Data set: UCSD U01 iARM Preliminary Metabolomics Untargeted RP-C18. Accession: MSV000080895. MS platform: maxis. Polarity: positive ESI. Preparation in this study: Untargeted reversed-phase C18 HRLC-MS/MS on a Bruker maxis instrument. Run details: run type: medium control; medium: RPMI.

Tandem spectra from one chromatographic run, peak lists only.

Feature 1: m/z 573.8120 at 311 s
120.080 ... 0.327
171.149 ... 0.969
199.107 ... 0.230
199.144 ... 0.306
215.138 ... 0.249
217.132 ... 0.532
227.105 ... 0.251
245.125 ... 0.490
344.181 ... 0.363
426.213 ... 0.293
426.716 ... 0.365
455.262 ... 0.314
474.741 ... 1.000
475.244 ... 0.500

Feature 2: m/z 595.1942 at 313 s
171.044 ... 0.306
181.064 ... 0.073
199.075 ... 1.000
200.078 ... 0.161
300.068 ... 0.046

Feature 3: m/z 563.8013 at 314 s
120.081 ... 0.214
155.081 ... 0.355
162.091 ... 0.398
183.149 ... 0.210
213.087 ... 0.249
217.134 ... 0.361
230.113 ... 1.000
245.128 ... 0.371
261.158 ... 0.519
289.154 ... 0.423
337.222 ... 0.245
342.179 ... 0.245
365.215 ... 0.169
399.200 ... 0.180

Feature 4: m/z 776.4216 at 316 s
181.094 ... 0.125
197.127 ... 0.153
230.113 ... 0.240
245.114 ... 1.000
246.112 ... 0.161
296.196 ... 0.355
331.157 ... 0.180
355.157 ... 0.168
395.260 ... 0.143
455.262 ... 0.248
472.300 ... 0.164
583.329 ... 0.260
725.415 ... 0.209
726.417 ... 0.147

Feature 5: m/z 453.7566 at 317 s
133.060 ... 0.190
138.128 ... 0.996
155.081 ... 0.197
183.146 ... 0.179
188.143 ... 0.577
213.087 ... 0.195
230.113 ... 0.646
252.132 ... 0.107
285.195 ... 1.000
286.198 ... 0.273
313.191 ... 0.456
314.191 ... 0.119
370.211 ... 0.149
439.268 ... 0.119

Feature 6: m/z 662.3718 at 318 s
181.101 ... 0.129
197.126 ... 0.210
217.131 ... 0.162
227.102 ... 0.140
229.154 ... 0.139
245.112 ... 1.000
246.117 ... 0.188
298.174 ... 0.189
342.185 ... 0.123
397.243 ... 0.150
427.265 ... 0.110
478.297 ... 0.159
496.311 ... 0.183
583.322 ... 0.180

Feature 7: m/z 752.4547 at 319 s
154.159 ... 0.115
170.119 ... 0.041
230.113 ... 0.458
231.114 ... 0.060
283.200 ... 0.364
284.202 ... 0.057
311.195 ... 1.000
312.199 ... 0.140
329.180 ... 0.085
424.278 ... 0.708
425.282 ... 0.170
495.349 ... 0.069
523.348 ... 0.282
524.350 ... 0.091

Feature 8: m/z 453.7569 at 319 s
84.051 ... 0.125
138.128 ... 1.000
154.157 ... 0.255
155.082 ... 0.200
183.148 ... 0.217
188.142 ... 0.407
197.161 ... 0.151
211.180 ... 0.161
213.086 ... 0.272
230.113 ... 0.552
285.196 ... 0.656
286.198 ... 0.293
313.189 ... 0.278
370.210 ... 0.117

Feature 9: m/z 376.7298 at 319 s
110.070 ... 0.168
120.084 ... 0.113
139.104 ... 0.109
154.158 ... 1.000
155.157 ... 0.134
170.119 ... 0.332
195.114 ... 0.109
212.139 ... 0.181
214.098 ... 0.100
228.103 ... 0.094
230.113 ... 0.094
283.201 ... 0.975
284.206 ... 0.176
311.195 ... 0.450

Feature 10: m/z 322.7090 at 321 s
95.063 ... 0.113
103.054 ... 0.072
110.070 ... 0.119
116.069 ... 0.166
119.090 ... 0.075
136.088 ... 0.073
151.126 ... 0.100
154.158 ... 0.161
178.133 ... 1.000
179.137 ... 0.098
206.128 ... 0.222
207.114 ... 0.093
291.223 ... 0.123
320.217 ... 0.074

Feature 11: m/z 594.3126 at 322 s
114.092 ... 0.115
120.081 ... 0.163
195.112 ... 0.194
217.132 ... 0.126
234.133 ... 0.107
245.114 ... 1.000
246.117 ... 0.153
314.185 ... 0.101
342.178 ... 0.476
343.183 ... 0.150
427.269 ... 0.120
455.263 ... 0.330
472.290 ... 0.112
583.321 ... 0.324

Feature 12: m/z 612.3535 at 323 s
120.082 ... 0.389
171.149 ... 0.984
199.107 ... 0.511
199.143 ... 1.000
217.133 ... 0.450
227.101 ... 0.974
229.119 ... 0.324
245.123 ... 0.736
342.177 ... 0.526
344.179 ... 0.695
427.267 ... 0.266
455.267 ... 0.323
553.266 ... 0.304
583.324 ... 0.766

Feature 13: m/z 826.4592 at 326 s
227.103 ... 0.637
229.118 ... 0.277
230.113 ... 0.412
247.128 ... 0.212
296.194 ... 0.215
344.181 ... 1.000
345.182 ... 0.209
382.233 ... 0.208
455.266 ... 0.208
583.318 ... 0.382
584.329 ... 0.213
626.349 ... 0.292
707.405 ... 0.216
725.418 ... 0.300

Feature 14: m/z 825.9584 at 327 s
169.136 ... 0.304
197.128 ... 0.213
227.103 ... 0.211
230.113 ... 0.223
244.128 ... 0.334
269.146 ... 0.302
296.194 ... 0.173
298.173 ... 0.184
331.158 ... 0.271
344.178 ... 1.000
382.236 ... 0.391
583.323 ... 0.199
707.407 ... 0.206
725.413 ... 0.167

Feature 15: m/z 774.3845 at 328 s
172.116 ... 0.125
195.112 ... 0.052
226.121 ... 0.076
234.109 ... 0.067
319.182 ... 0.106
320.187 ... 0.042
323.170 ... 0.060
331.159 ... 0.152
347.176 ... 0.140
428.213 ... 1.000
429.215 ... 0.204
473.278 ... 0.049
774.383 ... 0.061

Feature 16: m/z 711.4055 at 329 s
197.130 ... 0.253
199.073 ... 0.232
199.107 ... 0.727
227.101 ... 0.351
229.115 ... 0.246
244.130 ... 0.263
269.186 ... 0.376
298.176 ... 0.296
344.179 ... 1.000
360.185 ... 0.261
398.246 ... 0.241
467.282 ... 0.220
496.312 ... 0.435
584.326 ... 0.232

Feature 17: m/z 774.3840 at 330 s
172.116 ... 0.192
195.114 ... 0.076
234.106 ... 0.065
319.182 ... 0.177
323.165 ... 0.078
326.207 ... 0.083
331.161 ... 0.139
332.162 ... 0.069
341.173 ... 0.082
347.179 ... 0.158
348.183 ... 0.081
428.212 ... 1.000
429.215 ... 0.290
774.390 ... 0.071

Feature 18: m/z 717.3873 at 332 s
169.133 ... 0.423
197.130 ... 0.202
244.128 ... 0.349
245.113 ... 1.000
246.117 ... 0.272
292.128 ... 0.188
310.138 ... 0.383
342.180 ... 0.336
381.209 ... 0.357
409.206 ... 0.514
480.280 ... 0.185
508.271 ... 0.361
583.323 ... 0.673
584.324 ... 0.264

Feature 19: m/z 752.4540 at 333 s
154.158 ... 0.101
170.117 ... 0.060
230.113 ... 0.445
231.115 ... 0.079
283.200 ... 0.300
284.205 ... 0.070
311.196 ... 1.000
312.200 ... 0.185
329.180 ... 0.070
360.190 ... 0.072
424.279 ... 0.758
425.282 ... 0.210
523.346 ... 0.371
524.349 ... 0.091

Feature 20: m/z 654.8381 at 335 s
114.092 ... 1.000
198.112 ... 0.503
213.158 ... 0.782
217.133 ... 0.400
227.100 ... 0.424
234.134 ... 0.681
241.155 ... 0.369
245.113 ... 0.580
342.183 ... 0.367
344.182 ... 0.379
426.716 ... 0.367
455.263 ... 0.374
474.741 ... 0.947
583.317 ... 0.666

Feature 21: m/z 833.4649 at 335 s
217.137 ... 0.051
245.124 ... 0.054
342.181 ... 0.071
376.222 ... 0.124
377.225 ... 0.042
473.274 ... 1.000
474.278 ... 0.293
475.278 ... 0.067
622.781 ... 0.041
644.011 ... 0.041
671.408 ... 0.040
797.445 ... 0.055

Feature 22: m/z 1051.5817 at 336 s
225.158 ... 0.214
245.111 ... 0.304
322.211 ... 0.192
342.177 ... 0.151
455.264 ... 0.414
583.321 ... 1.000
584.324 ... 0.328
679.417 ... 0.136
807.472 ... 0.248
808.475 ... 0.163
827.428 ... 0.949
828.427 ... 0.477
829.440 ... 0.191
1051.578 ... 0.358

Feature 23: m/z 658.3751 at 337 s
120.081 ... 0.395
171.147 ... 0.208
183.148 ... 0.208
195.110 ... 0.298
213.085 ... 0.215
213.158 ... 0.367
217.133 ... 0.238
245.112 ... 1.000
308.198 ... 0.317
342.182 ... 0.382
391.233 ... 0.310
472.285 ... 0.224
537.296 ... 0.217
583.320 ... 0.376

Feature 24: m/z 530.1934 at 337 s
116.070 ... 0.041
171.044 ... 0.221
181.063 ... 0.072
199.075 ... 1.000
200.078 ... 0.146
229.153 ... 0.045
256.097 ... 0.733
257.099 ... 0.124
283.108 ... 0.093
300.068 ... 0.139
415.131 ... 0.082

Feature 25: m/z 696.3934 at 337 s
138.126 ... 0.893
167.117 ... 0.469
200.138 ... 0.447
217.133 ... 0.289
229.154 ... 0.614
245.114 ... 0.791
285.195 ... 1.000
313.190 ... 0.398
342.179 ... 0.258
360.186 ... 0.392
383.226 ... 0.304
473.272 ... 0.867
474.278 ... 0.333
583.323 ... 0.362

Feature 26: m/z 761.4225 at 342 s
211.179 ... 0.946
217.132 ... 0.784
229.157 ... 0.262
239.175 ... 0.784
240.177 ... 0.195
245.127 ... 0.993
246.130 ... 0.308
261.121 ... 0.339
263.138 ... 0.311
360.189 ... 1.000
361.189 ... 0.267
402.236 ... 0.240
409.190 ... 0.209
646.368 ... 0.303

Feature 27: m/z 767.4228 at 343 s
169.133 ... 0.760
199.107 ... 0.322
227.104 ... 0.775
296.197 ... 0.292
310.139 ... 0.784
342.179 ... 0.359
344.180 ... 0.895
381.212 ... 0.427
382.213 ... 0.375
409.207 ... 1.000
455.263 ... 0.358
508.275 ... 0.652
509.283 ... 0.332
583.324 ... 0.595

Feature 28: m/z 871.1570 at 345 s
86.099 ... 0.185
172.117 ... 0.206
226.114 ... 0.321
227.104 ... 0.471
229.117 ... 0.186
340.157 ... 0.295
344.179 ... 1.000
345.184 ... 0.429
428.212 ... 0.186
453.246 ... 0.295
455.256 ... 0.189
527.282 ... 0.819
583.323 ... 0.434
653.361 ... 0.218

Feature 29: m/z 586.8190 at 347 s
98.098 ... 0.688
120.082 ... 0.223
155.080 ... 0.178
197.165 ... 1.000
198.166 ... 0.166
225.162 ... 0.187
227.103 ... 0.221
230.117 ... 0.278
245.127 ... 0.344
331.202 ... 0.184
360.192 ... 0.170
474.743 ... 0.319
558.020 ... 0.170
583.316 ... 0.156

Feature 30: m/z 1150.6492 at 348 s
225.158 ... 0.239
344.182 ... 0.218
455.263 ... 0.267
456.271 ... 0.175
472.244 ... 0.125
583.323 ... 1.000
584.325 ... 0.437
585.330 ... 0.149
807.471 ... 0.281
808.477 ... 0.242
926.498 ... 0.896
927.500 ... 0.483
928.512 ... 0.133
1150.652 ... 0.429

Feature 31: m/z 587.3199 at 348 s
140.145 ... 0.230
155.082 ... 0.226
197.165 ... 0.256
213.087 ... 0.202
230.113 ... 1.000
231.114 ... 0.240
245.129 ... 0.262
303.206 ... 0.513
331.199 ... 0.460
332.208 ... 0.192
337.222 ... 0.328
365.215 ... 0.208
399.200 ... 0.294
428.249 ... 0.200

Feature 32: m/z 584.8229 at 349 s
140.144 ... 0.486
155.081 ... 0.237
183.148 ... 0.267
204.138 ... 0.180
213.088 ... 0.161
217.135 ... 0.233
230.113 ... 1.000
231.115 ... 0.168
245.128 ... 0.235
303.205 ... 0.798
331.201 ... 0.557
332.204 ... 0.157
337.223 ... 0.302
399.201 ... 0.187

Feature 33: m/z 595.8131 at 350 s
140.145 ... 0.647
155.082 ... 0.186
171.043 ... 0.186
199.075 ... 0.944
204.139 ... 0.437
213.086 ... 0.256
215.138 ... 0.188
217.133 ... 0.248
230.112 ... 0.396
256.098 ... 0.189
303.206 ... 1.000
304.207 ... 0.499
331.202 ... 0.414
360.192 ... 0.230

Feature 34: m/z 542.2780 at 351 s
120.082 ... 0.452
136.077 ... 0.497
138.129 ... 0.863
155.082 ... 0.777
183.151 ... 0.726
213.087 ... 0.621
217.134 ... 0.394
229.155 ... 0.439
245.131 ... 0.403
284.160 ... 0.720
285.196 ... 1.000
312.156 ... 0.435
337.223 ... 0.649
365.217 ... 0.405

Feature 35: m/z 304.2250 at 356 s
118.063 ... 0.052
132.081 ... 0.163
133.083 ... 0.059
146.097 ... 0.118
160.110 ... 0.053
188.070 ... 0.047
190.159 ... 0.783
191.162 ... 0.109
204.175 ... 0.132
205.177 ... 0.061
246.147 ... 0.161
247.152 ... 0.053
302.206 ... 0.069
304.224 ... 1.000

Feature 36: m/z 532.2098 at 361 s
115.054 ... 0.044
169.065 ... 0.054
171.044 ... 0.360
181.064 ... 0.102
199.075 ... 1.000
200.078 ... 0.101
256.095 ... 0.156
257.098 ... 0.063
283.109 ... 0.050
300.062 ... 0.085
415.125 ... 0.053

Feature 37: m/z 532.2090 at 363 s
80.949 ... 0.056
135.002 ... 0.053
171.044 ... 0.372
172.048 ... 0.106
181.065 ... 0.172
198.850 ... 0.055
199.076 ... 1.000
200.078 ... 0.256
201.089 ... 0.076
229.152 ... 0.062
256.095 ... 0.191
300.065 ... 0.133
343.184 ... 0.059
461.351 ... 0.054

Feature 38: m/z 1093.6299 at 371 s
267.206 ... 0.155
342.178 ... 0.254
373.164 ... 0.154
455.265 ... 0.240
555.329 ... 0.159
583.321 ... 0.723
584.325 ... 0.439
721.465 ... 0.182
827.430 ... 1.000
828.431 ... 0.647
829.435 ... 0.226
849.523 ... 0.356
850.526 ... 0.187
1093.624 ... 0.416

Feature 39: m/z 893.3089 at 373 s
171.044 ... 0.071
199.075 ... 1.000
200.079 ... 0.136
447.156 ... 0.148
448.162 ... 0.048

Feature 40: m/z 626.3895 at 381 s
140.146 ... 0.108
228.970 ... 0.066
239.211 ... 0.128
263.139 ... 0.170
287.950 ... 0.072
360.191 ... 0.146
361.196 ... 0.084
413.972 ... 0.079
540.007 ... 0.075
541.008 ... 0.243
542.008 ... 0.077
622.033 ... 0.090
623.030 ... 1.000
624.032 ... 0.411

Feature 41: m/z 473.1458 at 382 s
104.976 ... 0.041
154.165 ... 0.042
222.080 ... 0.042
409.174 ... 1.000
409.248 ... 0.066
410.180 ... 0.191
411.180 ... 0.044
440.128 ... 0.051
473.146 ... 0.797

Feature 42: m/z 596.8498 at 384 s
120.083 ... 0.493
140.144 ... 0.723
199.108 ... 0.567
227.102 ... 0.622
229.118 ... 0.616
239.211 ... 0.634
245.128 ... 0.435
247.127 ... 0.389
342.180 ... 1.000
344.181 ... 0.777
427.267 ... 0.345
455.265 ... 0.549
583.323 ... 0.673
584.326 ... 0.376

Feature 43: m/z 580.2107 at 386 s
171.043 ... 0.416
172.045 ... 0.079
181.065 ... 0.111
199.075 ... 1.000
200.080 ... 0.235
250.011 ... 0.061
256.098 ... 0.248
271.173 ... 0.058
283.105 ... 0.111
300.068 ... 0.080
342.183 ... 0.062
353.110 ... 0.080
372.902 ... 0.076
415.134 ... 0.070

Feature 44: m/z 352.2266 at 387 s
119.074 ... 0.115
131.048 ... 0.171
165.087 ... 0.111
174.122 ... 0.130
189.132 ... 0.106
204.175 ... 0.331
205.178 ... 0.147
247.146 ... 0.129
266.112 ... 0.162
283.789 ... 0.103
289.142 ... 0.108
293.073 ... 0.120
350.270 ... 0.105
352.225 ... 1.000

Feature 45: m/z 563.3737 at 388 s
152.144 ... 0.041
154.158 ... 0.060
160.119 ... 0.046
166.121 ... 0.041
169.840 ... 0.041
217.128 ... 0.041
263.177 ... 0.043
269.005 ... 0.048
339.167 ... 0.041
365.837 ... 0.041
386.283 ... 0.044
405.224 ... 0.044
561.367 ... 0.044
563.377 ... 1.000

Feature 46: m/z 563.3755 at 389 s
102.066 ... 0.027
199.024 ... 0.028
201.062 ... 0.031
209.176 ... 0.027
246.016 ... 0.029
332.990 ... 0.028
351.260 ... 0.028
359.877 ... 0.030
389.317 ... 0.029
443.814 ... 0.031
458.265 ... 0.028
493.993 ... 0.028
503.298 ... 0.027
563.377 ... 1.000

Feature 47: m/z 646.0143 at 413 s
176.068 ... 0.130
265.128 ... 0.130
291.133 ... 0.126
316.208 ... 0.135
356.206 ... 0.106
357.325 ... 0.123
399.204 ... 0.104
400.192 ... 0.112
402.783 ... 0.124
526.938 ... 0.109
538.025 ... 0.106
555.292 ... 0.111
599.337 ... 0.112
644.010 ... 1.000

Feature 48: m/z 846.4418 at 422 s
119.086 ... 0.721
120.088 ... 0.094
135.080 ... 0.237
147.065 ... 0.052
281.138 ... 0.128
282.143 ... 0.040
295.112 ... 0.086
415.210 ... 0.350
416.217 ... 0.072
417.221 ... 0.047
437.087 ... 0.041
437.191 ... 1.000
438.193 ... 0.070

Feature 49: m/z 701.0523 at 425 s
130.099 ... 0.110
192.143 ... 0.086
196.129 ... 0.090
273.164 ... 0.088
280.916 ... 0.078
300.928 ... 0.076
311.054 ... 0.080
437.196 ... 0.083
438.194 ... 0.144
439.274 ... 0.079
596.001 ... 0.160
642.008 ... 0.085
644.059 ... 0.091
701.052 ... 1.000

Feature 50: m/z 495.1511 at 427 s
119.084 ... 0.105
137.137 ... 0.116
146.066 ... 0.100
156.120 ... 0.153
189.242 ... 0.108
195.043 ... 0.156
235.050 ... 0.096
253.189 ... 0.102
272.228 ... 0.100
293.162 ... 0.131
408.854 ... 0.154
437.194 ... 1.000
438.197 ... 0.100
448.508 ... 0.108

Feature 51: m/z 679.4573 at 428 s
107.969 ... 0.078
135.080 ... 0.066
175.010 ... 0.068
183.150 ... 0.077
259.136 ... 0.078
260.189 ... 0.073
272.947 ... 0.064
276.225 ... 0.073
291.120 ... 0.069
354.131 ... 0.070
437.191 ... 0.141
603.042 ... 0.074
629.018 ... 0.065
679.460 ... 1.000

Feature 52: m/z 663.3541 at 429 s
92.069 ... 0.115
109.050 ... 0.090
127.088 ... 0.097
131.138 ... 0.109
135.005 ... 0.100
216.970 ... 0.091
282.912 ... 0.091
355.018 ... 0.109
365.043 ... 0.102
369.123 ... 0.093
495.329 ... 0.108
501.300 ... 0.139
622.028 ... 0.126
663.356 ... 1.000

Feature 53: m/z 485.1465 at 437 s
122.095 ... 0.088
133.082 ... 0.087
138.117 ... 0.104
176.985 ... 0.099
302.005 ... 0.085
303.143 ... 0.093
311.174 ... 0.089
353.061 ... 0.091
359.172 ... 0.082
416.998 ... 0.108
424.038 ... 0.084
447.188 ... 0.083
452.230 ... 0.083
485.144 ... 1.000

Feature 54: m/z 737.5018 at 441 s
107.971 ... 0.056
112.989 ... 0.051
243.032 ... 0.056
259.171 ... 0.050
297.744 ... 0.050
299.251 ... 0.051
460.311 ... 0.057
460.831 ... 0.051
473.714 ... 0.049
560.024 ... 0.050
565.519 ... 0.174
566.517 ... 0.056
607.218 ... 0.052
737.502 ... 1.000

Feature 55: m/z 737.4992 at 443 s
89.065 ... 0.095
140.958 ... 0.085
164.922 ... 0.080
211.147 ... 0.083
232.982 ... 0.081
326.198 ... 0.086
371.161 ... 0.097
437.187 ... 0.130
532.108 ... 0.117
565.515 ... 0.249
615.022 ... 0.137
622.053 ... 0.082
677.057 ... 0.092
737.500 ... 1.000

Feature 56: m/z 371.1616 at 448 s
58.923 ... 0.119
100.111 ... 0.108
104.931 ... 0.109
119.082 ... 0.131
123.066 ... 0.119
124.087 ... 0.118
131.927 ... 0.111
144.081 ... 0.133
182.153 ... 0.109
246.915 ... 0.111
260.247 ... 0.111
268.981 ... 0.106
306.304 ... 0.111
371.159 ... 1.000

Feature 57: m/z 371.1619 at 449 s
135.089 ... 0.138
138.132 ... 0.117
154.085 ... 0.108
202.042 ... 0.107
243.187 ... 0.105
244.211 ... 0.107
253.917 ... 0.108
257.181 ... 0.105
259.075 ... 0.118
275.997 ... 0.108
310.809 ... 0.112
311.188 ... 0.110
314.246 ... 0.107
371.161 ... 1.000

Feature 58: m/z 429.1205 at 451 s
99.046 ... 0.081
112.088 ... 0.130
115.084 ... 0.090
172.125 ... 0.082
173.112 ... 0.079
299.300 ... 0.079
304.782 ... 0.082
371.161 ... 1.000
372.164 ... 0.317
373.162 ... 0.088
405.156 ... 0.104
423.174 ... 0.075
427.136 ... 0.151
427.364 ... 0.095

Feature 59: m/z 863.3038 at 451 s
130.999 ... 0.085
195.020 ... 0.073
242.283 ... 0.596
243.285 ... 0.092
371.162 ... 0.098
378.044 ... 0.070
534.370 ... 0.072
537.929 ... 0.071
622.028 ... 1.000
622.166 ... 0.123
623.034 ... 0.178
642.264 ... 0.085
665.346 ... 0.073
739.016 ... 0.072

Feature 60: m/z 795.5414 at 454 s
132.970 ... 0.050
137.053 ... 0.049
189.896 ... 0.054
242.276 ... 0.064
293.223 ... 0.058
352.169 ... 0.058
353.155 ... 0.053
371.170 ... 0.057
387.135 ... 0.049
613.263 ... 0.053
706.503 ... 0.050
710.906 ... 0.047
793.526 ... 0.054
795.546 ... 1.000
